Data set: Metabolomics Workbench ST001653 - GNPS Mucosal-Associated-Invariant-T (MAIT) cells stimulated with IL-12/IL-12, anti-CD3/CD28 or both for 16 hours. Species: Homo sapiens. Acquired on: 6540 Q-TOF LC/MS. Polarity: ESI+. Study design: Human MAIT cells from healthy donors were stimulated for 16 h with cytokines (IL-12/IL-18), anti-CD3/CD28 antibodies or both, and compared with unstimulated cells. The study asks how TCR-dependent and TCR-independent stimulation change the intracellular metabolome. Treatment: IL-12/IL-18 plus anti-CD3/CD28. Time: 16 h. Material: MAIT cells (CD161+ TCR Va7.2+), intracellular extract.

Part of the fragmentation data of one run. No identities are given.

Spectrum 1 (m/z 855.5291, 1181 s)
mz,intensity
855.531,100
96.051,9
430.916,8
789.019,8
202.119,7
568.747,6
288.920,5
226.947,5
216.922,5
431.238,4
684.721,4
743.540,4
758.809,3
514.813,3
846.105,3
790.649,3
420.874,3
851.331,3

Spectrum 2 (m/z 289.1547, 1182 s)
mz,intensity
184.894,100
90.975,90
150.078,76
247.989,45
184.986,44
186.201,42
121.086,36
92.928,35
206.797,19
259.160,19
171.059,15
218.865,13
219.016,6
184.955,4

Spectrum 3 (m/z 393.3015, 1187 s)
mz,intensity
393.299,100
281.171,24
126.053,21
151.023,17
208.961,16
102.099,15
133.039,15
146.911,14
289.132,14
272.127,13
133.083,10
64.977,10
165.088,8
278.885,8
76.999,7
138.064,7
282.172,7
363.213,6

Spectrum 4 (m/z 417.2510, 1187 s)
mz,intensity
417.254,100
394.801,24
146.982,20
298.802,18
249.181,14
194.122,13
345.168,12
222.193,10
386.214,10
80.946,10
357.216,7
259.083,7
307.151,6
347.286,5
327.287,5
348.932,4
62.046,4
225.142,4

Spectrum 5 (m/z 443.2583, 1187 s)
mz,intensity
443.253,100
80.024,17
283.818,14
73.064,12
123.044,12
145.119,11
208.118,10
383.137,9
221.124,9
311.306,9
411.218,8
90.977,8
220.932,8
231.157,7
400.790,7
346.842,6
172.048,6
225.109,6

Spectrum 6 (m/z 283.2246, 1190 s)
mz,intensity
283.227,100
60.080,93
82.074,75
82.979,50
109.100,49
80.948,37
100.074,28
66.017,27
201.859,24
234.086,20
82.094,10
274.952,9
100.094,5

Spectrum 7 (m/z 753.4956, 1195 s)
mz,intensity
753.496,100
195.063,5
662.808,5
165.084,5
511.835,5
711.427,4
734.409,4
73.064,4
746.399,4
424.892,4
113.058,4
695.387,3
424.914,3
448.865,3
439.221,3
181.082,3
699.364,3
512.852,3

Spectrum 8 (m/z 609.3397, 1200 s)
mz,intensity
609.339,100
589.022,1
133.085,1
588.692,1
103.074,1
89.060,1
586.344,1
417.907,1
587.665,1
63.043,1
228.203,1
318.662,1

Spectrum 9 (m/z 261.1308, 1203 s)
mz,intensity
261.131,100
69.070,14
90.976,6
161.093,5
69.087,2
177.118,2
234.112,1
98.945,1
69.102,1
129.025,1

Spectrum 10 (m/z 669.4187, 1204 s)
mz,intensity
669.418,100
636.873,8
101.059,4
637.367,3
636.368,3
133.086,3
575.968,3
67.016,3
647.391,2
637.401,2
87.043,2
229.141,2
111.115,2
265.099,2
60.052,2
123.078,2
653.055,2
647.724,2

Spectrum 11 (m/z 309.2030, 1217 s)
mz,intensity
309.205,100
142.939,46
60.081,21
69.069,19
111.040,11
155.892,9
143.925,7
221.137,5
121.063,5
222.152,3
142.985,2
111.060,2
155.917,2

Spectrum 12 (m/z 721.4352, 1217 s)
mz,intensity
721.435,100
87.043,2
227.200,2
89.060,2
544.353,2
700.399,1
480.173,1
147.102,1
161.115,1
364.262,1
133.085,1
228.126,1
155.065,1
81.032,1
338.233,1
681.065,1
145.118,1
495.238,1

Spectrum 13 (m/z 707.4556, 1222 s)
mz,intensity
707.456,100

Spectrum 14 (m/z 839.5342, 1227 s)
mz,intensity
839.534,100
180.106,1

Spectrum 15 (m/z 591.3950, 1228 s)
mz,intensity
89.061,100
133.086,77
573.345,61
575.825,53
73.067,48
568.827,47
282.171,46
196.049,42
67.015,42
186.123,39
548.986,38
218.149,36
575.344,34
543.990,34
188.100,32
233.135,32
90.976,32
213.106,32

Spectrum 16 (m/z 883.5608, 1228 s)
mz,intensity
883.560,100
855.524,2
309.186,2
815.355,1
881.521,1
812.514,1
546.751,1
683.366,1
433.149,1
404.924,1
545.161,1
754.973,1
383.068,1
739.459,1
411.117,1
435.265,1
491.867,1
838.500,1

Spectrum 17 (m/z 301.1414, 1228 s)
mz,intensity
301.140,100
91.052,94
186.912,79
90.975,78
194.079,50
80.947,35
176.097,33
138.984,22
137.095,16
179.992,11
263.036,10
91.000,10
91.015,8

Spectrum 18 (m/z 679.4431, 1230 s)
mz,intensity
660.395,100
380.229,73
158.094,72
646.730,71
657.400,71
89.058,71
201.131,69
619.401,64
635.360,62
657.064,61
249.108,52
307.210,49
656.736,47
648.892,46
285.170,45
117.090,43
343.910,42
607.364,41

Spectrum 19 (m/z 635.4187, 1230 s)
mz,intensity
612.708,100
73.064,45
87.082,45
362.925,41
86.105,39
593.371,37
263.162,36
623.378,35
113.059,32
421.290,29
607.369,28
613.051,27
133.087,26
89.058,25
546.839,21
613.359,20
619.365,20
431.166,20

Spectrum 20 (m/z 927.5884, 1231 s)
mz,intensity
927.587,100
875.005,6
133.089,5
656.785,4
135.000,3
519.339,3
893.074,3
878.048,3
475.132,2
707.459,2
579.122,2
492.224,2
490.869,2
812.520,2
646.815,2
488.511,2
845.039,2
275.048,2

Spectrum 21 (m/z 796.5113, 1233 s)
mz,intensity
796.512,100
782.789,1
720.713,1
273.171,1
640.377,1
703.393,1
592.320,1
288.921,1
729.471,1
761.974,1
774.132,1
763.450,1
773.464,1
729.006,1
663.418,1
776.466,1
700.414,1
754.139,1

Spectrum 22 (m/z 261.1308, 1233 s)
mz,intensity
261.129,100
87.043,12
89.061,11
115.075,7
107.966,5
130.855,2
216.936,2
87.986,1
89.084,1

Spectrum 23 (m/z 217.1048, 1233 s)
mz,intensity
80.948,100
135.116,42
143.073,8
135.150,4
205.090,4
81.107,4

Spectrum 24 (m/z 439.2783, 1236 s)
mz,intensity
439.278,100
123.118,30
170.968,15
71.085,14
291.111,14
89.058,13
278.815,12
143.029,12
158.960,10
373.199,10
95.047,7
90.975,7
315.153,6
283.176,6
418.268,6
407.327,6
175.094,5
179.101,5

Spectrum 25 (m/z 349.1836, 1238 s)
mz,intensity
349.183,100
60.080,12
81.016,8
237.161,5
214.137,4
199.903,3
295.007,2
217.952,1
299.074,1
335.090,1
217.968,1
257.851,1
299.095,1

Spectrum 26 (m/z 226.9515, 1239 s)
mz,intensity
90.976,100
85.101,80
163.092,76
195.102,69
142.076,42
91.875,19
91.007,11
163.131,6

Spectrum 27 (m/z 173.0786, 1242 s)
mz,intensity
147.087,100
146.194,61
113.303,35
87.272,19
146.539,7
141.174,6

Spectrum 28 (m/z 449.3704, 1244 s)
mz,intensity
449.370,100
392.368,70
126.052,38
391.365,30
346.312,30
89.060,26
324.326,22
158.074,19
312.831,18
213.106,18
281.224,16
384.198,13
409.092,12
85.102,11
360.323,11
192.105,11
90.975,10
127.059,10

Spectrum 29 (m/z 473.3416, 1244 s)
mz,intensity
473.344,100
441.292,5
259.172,5
154.094,4
74.059,4
433.159,3
132.000,3
60.082,3
314.200,3
177.115,3
90.976,3
273.840,3
443.264,2
331.166,2
186.107,2
444.312,2
447.283,2

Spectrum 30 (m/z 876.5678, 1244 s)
mz,intensity
808.581,100
876.569,62
809.588,41
625.513,21
175.130,15
89.060,14
749.124,12
810.591,12
584.841,11
145.120,9
843.019,9
842.039,7
856.861,7
810.625,6
750.512,6
604.462,6
740.883,6
410.851,5

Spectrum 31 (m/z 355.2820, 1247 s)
mz,intensity
355.282,100
90.979,26
220.939,17
82.943,16
142.936,14
115.996,10
83.111,4
90.999,4
143.044,4
94.079,4
275.086,4
267.291,3
202.231,2
91.013,2
339.100,1
94.106,1

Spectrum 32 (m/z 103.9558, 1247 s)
mz,intensity
92.049,100
75.934,11
77.003,8
66.049,7
66.035,4
92.100,3

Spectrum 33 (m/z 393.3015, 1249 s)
mz,intensity
393.304,100
134.092,84
225.159,77
225.201,75
335.300,69
364.313,51
200.952,47
362.303,37
126.051,37
269.259,36
173.017,30
80.949,30
375.697,18
104.909,15
364.264,14
138.953,11
134.121,10
303.175,10

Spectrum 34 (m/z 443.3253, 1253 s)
mz,intensity
90.978,100
327.232,73
411.284,66
371.794,61
133.082,53
377.207,53
82.944,50
402.232,49
109.062,39
109.036,38
237.107,35
216.921,34
427.253,34
86.101,34
91.099,30
340.422,25
399.223,25
346.421,21

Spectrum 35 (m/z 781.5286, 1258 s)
mz,intensity
781.529,100
758.803,1
739.459,1
702.662,1
227.201,1
738.451,1
597.036,1
86.097,1
89.060,1
145.120,1

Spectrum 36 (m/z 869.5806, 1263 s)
mz,intensity
869.580,100
847.514,2
587.695,2
819.510,2
743.255,1
89.059,1
158.963,1
556.056,1
275.162,1
846.165,1
848.029,1
226.956,1
481.287,1
702.254,1
812.512,1
265.963,1
763.422,1
734.219,1

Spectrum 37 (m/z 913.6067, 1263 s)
mz,intensity
913.606,100
890.527,2
879.064,2
695.252,2
71.051,2
486.269,2
656.410,2
708.944,1
891.195,1
811.777,1
524.781,1
293.195,1
739.800,1
649.485,1
226.949,1
712.760,1
89.059,1
803.452,1

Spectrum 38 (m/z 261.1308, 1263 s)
mz,intensity
261.132,100
80.948,6
201.203,4
109.062,3
126.828,3
217.828,3
86.951,1

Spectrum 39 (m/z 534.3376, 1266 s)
mz,intensity
534.337,100
145.122,4
520.320,3
519.557,3
81.030,3
481.284,3
520.575,3
441.204,3
523.796,3
401.908,2
89.060,2
121.099,2
497.890,2
117.090,2
381.233,2
512.300,2
177.111,2
90.977,2

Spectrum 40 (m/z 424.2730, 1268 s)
mz,intensity
424.274,100
89.061,22
220.933,20
395.289,15
90.063,13
111.043,12
155.141,11
108.091,10
346.210,10
73.064,10
173.060,9
365.248,8
312.149,8
90.975,6
162.050,6
175.143,5
388.714,5
251.235,5

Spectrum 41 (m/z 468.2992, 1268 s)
mz,intensity
468.300,100
89.060,6
133.086,4
445.782,3
129.986,3
445.276,3
329.169,3
142.940,3
325.196,2
320.225,2
279.802,2
400.183,2
284.179,2
203.164,2
211.061,2
274.880,2
101.094,2
173.018,2

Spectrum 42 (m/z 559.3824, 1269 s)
mz,intensity
559.382,100
177.110,4
145.122,4
288.922,4
220.938,3
186.125,3
67.016,3
117.089,2
527.314,2
549.122,2
545.331,2
546.724,2
71.088,2
103.076,2
205.142,2
525.324,2
89.058,2
87.078,2

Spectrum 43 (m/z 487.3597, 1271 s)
mz,intensity
487.360,100
90.976,5
365.147,3
71.049,3
158.964,3
129.089,3
67.015,3
179.096,2
289.158,2
89.060,2
363.789,2
85.101,2
233.070,2
453.276,2
129.984,2

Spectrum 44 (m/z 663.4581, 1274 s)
mz,intensity
663.462,100
641.399,26
647.894,22
641.738,21
607.389,19
551.327,18
89.060,18
648.155,16
642.071,13
608.397,12
648.401,12
495.265,9
552.331,9
648.895,7
642.403,6
383.138,6
649.113,5
648.651,5

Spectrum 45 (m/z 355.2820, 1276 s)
mz,intensity
355.281,100
90.978,19
294.240,8
80.947,7
158.961,7
241.233,6
240.228,5
116.983,5
269.950,2
324.193,2
315.938,2
240.260,1
353.718,1
91.022,1

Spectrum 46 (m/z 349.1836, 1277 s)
mz,intensity
349.182,100
215.868,16
71.084,16
127.005,12
85.064,12
133.086,10
239.056,10
80.949,8
153.020,8
64.976,7
231.174,5
123.116,4
98.982,4
181.076,2
112.989,2
153.052,1
174.977,1
215.931,1

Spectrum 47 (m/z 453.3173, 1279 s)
mz,intensity
453.312,100
318.790,25
203.094,17
408.790,16
175.115,13
123.030,11
172.861,10
413.252,9
73.064,8
64.976,7
391.124,7
271.114,7
413.183,7
303.135,6
223.129,6
294.157,5
169.892,5
248.808,3

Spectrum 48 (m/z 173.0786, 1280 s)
mz,intensity
161.117,100
146.089,85
144.103,67
146.127,9
159.173,6
144.145,4

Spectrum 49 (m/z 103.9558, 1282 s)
mz,intensity
64.926,100
86.419,36
86.428,18
75.370,7
64.973,6
88.980,5

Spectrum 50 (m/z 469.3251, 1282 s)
mz,intensity
469.331,100
89.056,18
140.139,13
454.038,12
418.266,11
233.942,10
109.100,9
165.085,9
438.768,8
82.073,8
323.178,8
396.281,6
363.787,6
267.159,6
99.080,6
398.284,6
176.920,6
424.273,6

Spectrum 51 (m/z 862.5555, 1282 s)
mz,intensity
862.551,100
841.530,18
842.202,14
809.174,8
127.073,8
297.855,7
772.990,6
662.479,5
316.230,5
841.855,5
808.469,4
592.832,4
747.918,4
367.178,4
727.299,4
702.706,4
860.974,4
751.483,3

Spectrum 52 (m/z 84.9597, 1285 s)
mz,intensity
84.958,100
84.999,6

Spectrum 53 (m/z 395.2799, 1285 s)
mz,intensity
272.168,100
116.052,94
185.061,67
257.244,65
129.986,64
220.142,48
257.137,39
67.052,36
295.187,33
231.042,13
103.131,12
239.852,10
86.036,8
379.812,3
272.247,3

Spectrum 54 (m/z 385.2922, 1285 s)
mz,intensity
385.290,100
353.264,29
207.097,12
88.022,6
307.370,5
305.812,5
291.158,5
369.241,4
353.349,3
89.063,2
88.040,2
224.925,2
329.863,1

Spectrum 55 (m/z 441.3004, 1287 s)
mz,intensity
441.300,100
359.309,64
358.309,36
129.058,28
90.977,23
216.922,23
315.183,16
229.195,15
253.143,14
374.086,14
189.091,12
238.911,10
240.925,10
193.148,9
90.955,9
69.067,9
80.947,8
123.042,8

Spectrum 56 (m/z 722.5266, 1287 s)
mz,intensity
60.081,100
706.687,15
707.183,6
61.083,5
89.059,4
700.094,4
87.080,3
700.426,3
145.121,3
706.932,3
303.206,3
201.135,3
715.669,3
169.083,3

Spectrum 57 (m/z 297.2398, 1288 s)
mz,intensity
109.063,100
80.946,93
95.016,66
95.083,59
184.885,48
134.969,42
190.201,29
194.187,20
233.183,12
171.920,11
185.029,9
68.083,8
95.124,6
80.986,5
95.114,5
109.108,5
89.118,4

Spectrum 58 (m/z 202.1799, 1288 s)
mz,intensity
202.177,100
83.060,75
184.204,69
90.976,55
142.142,30
121.027,29
142.155,26
67.968,7

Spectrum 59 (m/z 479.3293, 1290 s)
mz,intensity
479.335,100
441.296,9
133.099,5
129.988,4
218.915,4
82.033,4
80.945,4
274.944,3
158.961,3
159.033,3
313.276,2

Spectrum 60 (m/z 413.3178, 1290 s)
mz,intensity
220.931,100
80.947,51
248.928,45
107.966,40
301.142,39
116.053,37
319.194,36
273.100,34
341.119,30
209.908,30
82.943,29
184.889,28
158.961,24
320.195,21
295.195,18
315.190,15
331.224,15
353.234,12

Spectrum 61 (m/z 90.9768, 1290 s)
mz,intensity
83.937,100
68.126,7

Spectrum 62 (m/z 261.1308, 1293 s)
mz,intensity
261.131,100
168.066,11
200.198,7
210.891,3
203.084,2
258.777,1

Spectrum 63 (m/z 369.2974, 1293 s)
mz,intensity
369.298,100
219.096,16
84.083,14
80.946,13
109.099,12
123.043,11
337.227,10
110.104,8
299.196,6
119.085,6
236.069,5
227.180,5
223.230,4
177.916,4
161.810,4
339.204,4
159.923,3
238.179,3

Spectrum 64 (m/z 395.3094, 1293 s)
mz,intensity
141.022,100
261.897,84
189.021,81
173.806,56
110.013,42
377.058,24
263.840,20
129.989,19
251.113,17
310.949,16
308.989,13
264.117,13
261.928,13
310.845,12
130.057,9
291.692,8
141.070,7
173.838,6

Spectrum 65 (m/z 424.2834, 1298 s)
mz,intensity
90.976,100
220.934,82
86.095,44
125.023,42
83.084,35
67.016,34
298.137,26
319.194,24
89.057,21
247.141,20
361.219,17
184.887,17
227.952,15
349.903,11
358.412,10
91.001,9
288.921,8
108.905,7

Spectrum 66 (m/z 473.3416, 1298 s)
mz,intensity
473.342,100
67.014,24
82.034,19
467.474,17
235.148,14
217.121,14
60.081,13
184.886,13
457.337,12
246.114,12
218.189,12
443.309,11
135.003,10
367.804,10
434.674,9
278.891,8
405.148,8
361.162,8

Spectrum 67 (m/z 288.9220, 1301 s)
mz,intensity
90.976,100
148.109,48
220.932,47
76.063,43
88.075,39
186.908,37
104.992,34
243.248,23
107.065,13
258.886,13
234.079,10
78.010,10
252.173,8
91.010,6
227.214,5
88.096,4

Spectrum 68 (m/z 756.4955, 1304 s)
mz,intensity
756.494,100
172.108,73
742.705,55
145.120,46
177.110,44
188.101,43
711.446,39
280.890,38
722.954,35
248.193,35
89.060,33
742.953,30
672.010,29
626.648,29
175.131,29
665.908,29
719.116,29
131.109,28

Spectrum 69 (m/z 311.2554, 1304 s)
mz,intensity
90.977,100
129.985,89
193.079,79
145.121,53
86.122,38
152.196,29
210.863,22
159.960,17
193.109,14
242.879,12
226.080,11
130.015,8
92.113,6
251.751,6

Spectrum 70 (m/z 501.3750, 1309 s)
mz,intensity
501.375,100
144.076,6
305.149,6
89.060,6
394.745,5
379.737,5
492.789,5
90.978,4
364.822,4
429.824,4
411.033,4
226.951,3
296.864,3
283.151,3
233.113,3
476.288,3
366.854,3

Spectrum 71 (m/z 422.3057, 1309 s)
mz,intensity
355.153,100
220.935,82
90.976,62
348.286,44
213.163,42
223.132,40
237.149,40
366.248,39
376.285,37
390.263,34
375.210,27
319.280,22
82.943,22
349.196,18
349.099,16
253.135,13
218.117,10
80.947,10

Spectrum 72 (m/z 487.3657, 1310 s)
mz,intensity
487.359,100
216.922,63
89.060,44
159.090,44
226.951,43
471.793,42
80.948,40
293.218,35
224.927,32
92.970,31
234.108,29
232.159,28
421.120,27
194.128,27
457.325,27
456.354,25
458.333,25
98.101,21

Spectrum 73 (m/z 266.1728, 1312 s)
mz,intensity
98.985,100
86.003,41
121.097,26
86.999,22
125.907,16
208.804,10
252.937,10
232.745,4
223.175,4
86.024,4

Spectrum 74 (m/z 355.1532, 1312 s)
mz,intensity
90.977,100
225.150,95
83.084,72
142.938,71
71.086,59
315.136,53
270.277,50
355.155,48
175.005,38
266.994,35
338.222,34
312.186,33
64.977,31
82.943,15
353.378,13
71.105,8
240.231,7
114.951,6
